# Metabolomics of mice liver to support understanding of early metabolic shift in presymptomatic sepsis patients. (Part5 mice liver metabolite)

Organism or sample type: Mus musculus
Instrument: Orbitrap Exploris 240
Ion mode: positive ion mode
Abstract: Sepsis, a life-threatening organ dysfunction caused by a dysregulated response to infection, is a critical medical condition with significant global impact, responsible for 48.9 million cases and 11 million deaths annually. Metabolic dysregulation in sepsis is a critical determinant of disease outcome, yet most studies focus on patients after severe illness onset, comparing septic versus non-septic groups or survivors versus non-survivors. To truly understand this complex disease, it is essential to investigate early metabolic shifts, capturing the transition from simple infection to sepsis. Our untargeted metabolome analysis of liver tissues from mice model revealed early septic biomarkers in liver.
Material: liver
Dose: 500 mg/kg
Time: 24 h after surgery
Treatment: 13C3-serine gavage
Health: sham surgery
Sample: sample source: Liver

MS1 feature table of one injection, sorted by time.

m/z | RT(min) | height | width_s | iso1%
587.004 | 6.62 | 2.3e5 | 3 | -
736.390 | 6.62 | 1.8e5 | 7 | -
527.356 | 6.63 | 1.6e6 | 3 | -
255.132 | 6.63 | 1.2e6 | 5 | -
831.617 | 6.63 | 8.5e5 | 3 | -
623.842 | 6.63 | 7.9e5 | 3 | 55
831.217 | 6.63 | 5.4e5 | 3 | -
832.018 | 6.63 | 5.3e5 | 2 | -
553.659 | 6.63 | 5.0e5 | 3 | 92
773.091 | 6.63 | 4.6e5 | 3 | -
761.779 | 6.63 | 3.9e5 | 3 | -
213.160 | 6.63 | 3.2e5 | 4 | -
612.647 | 6.63 | 2.7e5 | 3 | -
171.101 | 6.63 | 1.9e5 | 5 | -
607.847 | 6.64 | 1.5e6 | 3 | -
399.128 | 6.64 | 1.1e6 | 3 | -
423.224 | 6.64 | 9.3e5 | 3 | -
831.414 | 6.64 | 9.3e5 | 3 | -
623.591 | 6.64 | 7.1e5 | 3 | 75
327.137 | 6.64 | 6.0e5 | 4 | -
603.317 | 6.64 | 5.8e5 | 3 | -
831.820 | 6.64 | 5.1e5 | 3 | -
359.229 | 6.64 | 4.9e5 | 4 | -
651.707 | 6.64 | 3.7e5 | 3 | 107
699.404 | 6.64 | 3.5e5 | 4 | -
453.756 | 6.64 | 3.1e5 | 3 | -
675.387 | 6.66 | 1.4e6 | 3 | 88
318.202 | 6.66 | 8.4e5 | 5 | -
336.138 | 6.66 | 7.4e5 | 3 | -
596.328 | 6.66 | 7.4e5 | 3 | 50
281.099 | 6.66 | 6.6e5 | 3 | -
867.033 | 6.66 | 6.0e5 | 3 | 107
780.405 | 6.66 | 5.6e5 | 3 | -
779.653 | 6.66 | 5.3e5 | 3 | 154
560.303 | 6.66 | 4.7e5 | 3 | -
899.468 | 6.66 | 4.7e5 | 3 | 106
665.355 | 6.66 | 4.6e5 | 3 | -
708.740 | 6.66 | 4.6e5 | 3 | -
212.118 | 6.66 | 4.2e5 | 3 | -
350.206 | 6.66 | 3.5e5 | 3 | -
608.297 | 6.66 | 3.1e5 | 3 | -
705.369 | 6.66 | 3.1e5 | 3 | -
785.397 | 6.66 | 2.9e5 | 9 | -
237.106 | 6.66 | 2.6e5 | 3 | -
635.853 | 6.66 | 2.6e5 | 3 | -
693.350 | 6.66 | 2.6e5 | 4 | -
646.345 | 6.66 | 1.8e5 | 3 | -
604.985 | 6.67 | 1.5e6 | 3 | 97
646.885 | 6.67 | 1.5e6 | 3 | 84
203.139 | 6.67 | 1.3e6 | 3 | -
338.205 | 6.67 | 1.2e6 | 3 | -
431.592 | 6.67 | 9.7e5 | 3 | 51
392.218 | 6.67 | 9.7e5 | 3 | -
598.657 | 6.67 | 7.5e5 | 3 | 103
545.772 | 6.67 | 4.8e5 | 3 | 80
694.860 | 6.67 | 4.2e5 | 3 | -
373.245 | 6.67 | 3.6e5 | 3 | -
766.405 | 6.67 | 1.9e5 | 3 | -
639.401 | 6.68 | 1.7e6 | 3 | 52
477.618 | 6.68 | 9.8e5 | 3 | -
474.246 | 6.68 | 9.0e5 | 3 | -
825.954 | 6.68 | 8.5e5 | 3 | 74
887.505 | 6.68 | 6.8e5 | 3 | -
293.153 | 6.68 | 5.1e5 | 3 | -
741.717 | 6.68 | 4.8e5 | 3 | 75
455.245 | 6.68 | 4.5e5 | 3 | -
629.998 | 6.68 | 4.1e5 | 3 | 100
784.405 | 6.68 | 3.9e5 | 5 | -
658.003 | 6.68 | 3.9e5 | 4 | 123
346.197 | 6.68 | 3.4e5 | 5 | -
458.297 | 6.68 | 3.3e5 | 3 | -
786.410 | 6.68 | 3.3e5 | 3 | -
771.904 | 6.68 | 2.6e5 | 3 | 131
146.118 | 6.69 | 1.9e6 | 3 | -
564.803 | 6.69 | 1.5e6 | 3 | -
564.552 | 6.69 | 1.5e6 | 3 | 61
239.137 | 6.69 | 1.3e6 | 3 | -
752.400 | 6.69 | 9.3e5 | 3 | -
601.356 | 6.69 | 7.2e5 | 4 | 58
495.772 | 6.69 | 7.2e5 | 3 | -
753.069 | 6.69 | 7.1e5 | 3 | -
807.424 | 6.69 | 7.1e5 | 3 | 87
621.321 | 6.69 | 6.9e5 | 3 | -
289.116 | 6.69 | 6.9e5 | 3 | -
468.254 | 6.69 | 4.5e5 | 3 | 92
456.281 | 6.69 | 4.4e5 | 3 | -
609.312 | 6.69 | 3.9e5 | 3 | -
199.180 | 6.69 | 3.9e5 | 5 | -
634.321 | 6.69 | 3.7e5 | 3 | 104
451.843 | 6.69 | 3.6e5 | 3 | -
396.213 | 6.69 | 3.5e5 | 3 | -
185.128 | 6.69 | 3.4e5 | 4 | -
157.133 | 6.69 | 3.2e5 | 5 | -
609.061 | 6.69 | 3.2e5 | 3 | -
452.044 | 6.69 | 3.0e5 | 3 | -
452.245 | 6.69 | 2.1e5 | 3 | -
806.424 | 6.69 | 2.0e5 | 6 | -
375.130 | 6.70 | 1.3e6 | 3 | -
811.744 | 6.70 | 1.0e6 | 3 | 136
554.811 | 6.70 | 9.6e5 | 4 | 57
582.810 | 6.70 | 9.1e5 | 3 | -
674.051 | 6.70 | 7.3e5 | 3 | 90
382.177 | 6.70 | 6.9e5 | 3 | -
381.213 | 6.70 | 6.5e5 | 3 | -
594.312 | 6.70 | 6.4e5 | 3 | -
582.559 | 6.70 | 6.4e5 | 3 | 91
845.427 | 6.70 | 6.3e5 | 3 | 133
663.056 | 6.70 | 6.0e5 | 3 | -
776.410 | 6.70 | 5.9e5 | 3 | 46
397.112 | 6.70 | 5.6e5 | 3 | -
634.573 | 6.70 | 5.5e5 | 3 | -
701.878 | 6.70 | 5.4e5 | 4 | 112
207.057 | 6.70 | 5.1e5 | 3 | -
789.415 | 6.70 | 4.1e5 | 3 | -
838.874 | 6.70 | 3.6e5 | 3 | -
592.312 | 6.70 | 3.0e5 | 3 | -
366.202 | 6.70 | 2.8e5 | 4 | -
651.348 | 6.70 | 1.9e5 | 7 | -
481.295 | 6.71 | 9.0e5 | 3 | 63
643.356 | 6.71 | 8.1e5 | 3 | 123
622.346 | 6.71 | 6.5e5 | 3 | -
703.429 | 6.71 | 5.8e5 | 3 | -
412.210 | 6.71 | 5.6e5 | 3 | -
605.336 | 6.71 | 4.9e5 | 2 | 55
201.123 | 6.71 | 4.8e5 | 3 | -
681.843 | 6.71 | 4.1e5 | 3 | 87
602.665 | 6.71 | 3.5e5 | 4 | 89
693.369 | 6.71 | 3.0e5 | 2 | -
185.117 | 6.71 | 2.3e5 | 6 | -
375.203 | 6.71 | 1.9e5 | 5 | -
520.332 | 6.72 | 1.7e6 | 3 | -
670.916 | 6.72 | 1.2e6 | 3 | 65
297.142 | 6.72 | 8.9e5 | 3 | -
269.147 | 6.72 | 7.8e5 | 5 | -
723.805 | 6.72 | 4.2e5 | 3 | -
702.717 | 6.72 | 3.7e5 | 4 | 141
536.796 | 6.72 | 3.5e5 | 3 | -
559.846 | 6.72 | 2.7e5 | 3 | -
537.953 | 6.72 | 2.7e5 | 3 | -
73.065 | 6.72 | 2.2e5 | 5 | -
904.000 | 6.72 | 2.1e5 | 3 | 141
728.871 | 6.73 | 1.8e6 | 3 | 56
937.477 | 6.73 | 1.4e6 | 3 | 161
584.288 | 6.73 | 8.1e5 | 3 | -
694.360 | 6.73 | 7.3e5 | 3 | -
971.159 | 6.73 | 7.1e5 | 3 | 189
481.314 | 6.73 | 6.6e5 | 3 | -
407.265 | 6.73 | 6.0e5 | 3 | -
275.113 | 6.73 | 5.4e5 | 7 | -
186.149 | 6.73 | 4.4e5 | 3 | -
694.693 | 6.73 | 4.2e5 | 3 | -
723.604 | 6.73 | 3.7e5 | 3 | -
394.197 | 6.73 | 3.2e5 | 5 | -
408.249 | 6.73 | 2.9e5 | 4 | -
563.292 | 6.73 | 2.5e5 | 3 | -
703.862 | 6.74 | 1.9e6 | 3 | -
261.145 | 6.74 | 1.4e6 | 3 | -
703.358 | 6.74 | 1.3e6 | 3 | 36
755.896 | 6.74 | 1.3e6 | 3 | 85
728.622 | 6.74 | 1.2e6 | 3 | 118
309.181 | 6.74 | 1.0e6 | 3 | -
704.111 | 6.74 | 9.5e5 | 3 | -
593.667 | 6.74 | 7.1e5 | 3 | 83
357.215 | 6.74 | 5.6e5 | 3 | -
713.424 | 6.74 | 5.4e5 | 3 | -
373.245 | 6.74 | 5.2e5 | 3 | -
610.324 | 6.74 | 4.0e5 | 4 | -
524.830 | 6.74 | 3.9e5 | 4 | 70
480.587 | 6.74 | 3.4e5 | 3 | -
504.266 | 6.74 | 3.3e5 | 3 | -
545.292 | 6.74 | 3.0e5 | 3 | -
633.369 | 6.74 | 2.0e5 | 5 | -
720.378 | 6.75 | 1.9e6 | 3 | 88
710.438 | 6.75 | 1.5e6 | 3 | 75
764.918 | 6.75 | 1.5e6 | 3 | 47
662.884 | 6.75 | 1.2e6 | 3 | 54
132.102 | 6.75 | 1.2e6 | 3 | -
180.102 | 6.75 | 1.2e6 | 3 | -
474.942 | 6.75 | 1.2e6 | 3 | 80
525.299 | 6.75 | 1.1e6 | 3 | 71
765.168 | 6.75 | 1.1e6 | 3 | -
273.121 | 6.75 | 1.1e6 | 3 | -
243.170 | 6.75 | 9.8e5 | 5 | -
518.291 | 6.75 | 9.6e5 | 3 | -
473.961 | 6.75 | 8.9e5 | 3 | 73
764.667 | 6.75 | 7.2e5 | 3 | -
881.461 | 6.75 | 7.2e5 | 3 | -
190.086 | 6.75 | 6.5e5 | 10 | -
245.150 | 6.75 | 6.3e5 | 2 | -
642.352 | 6.75 | 5.4e5 | 3 | -
340.260 | 6.75 | 5.0e5 | 3 | -
587.976 | 6.75 | 4.4e5 | 3 | -
206.154 | 6.75 | 4.2e5 | 3 | -
302.149 | 6.75 | 4.1e5 | 3 | -
566.810 | 6.75 | 4.0e5 | 3 | -
604.353 | 6.75 | 3.9e5 | 3 | -
380.218 | 6.75 | 3.0e5 | 5 | -
500.768 | 6.75 | 2.8e5 | 3 | -
310.150 | 6.75 | 2.7e5 | 4 | -
123.117 | 6.75 | 2.2e5 | 3 | -
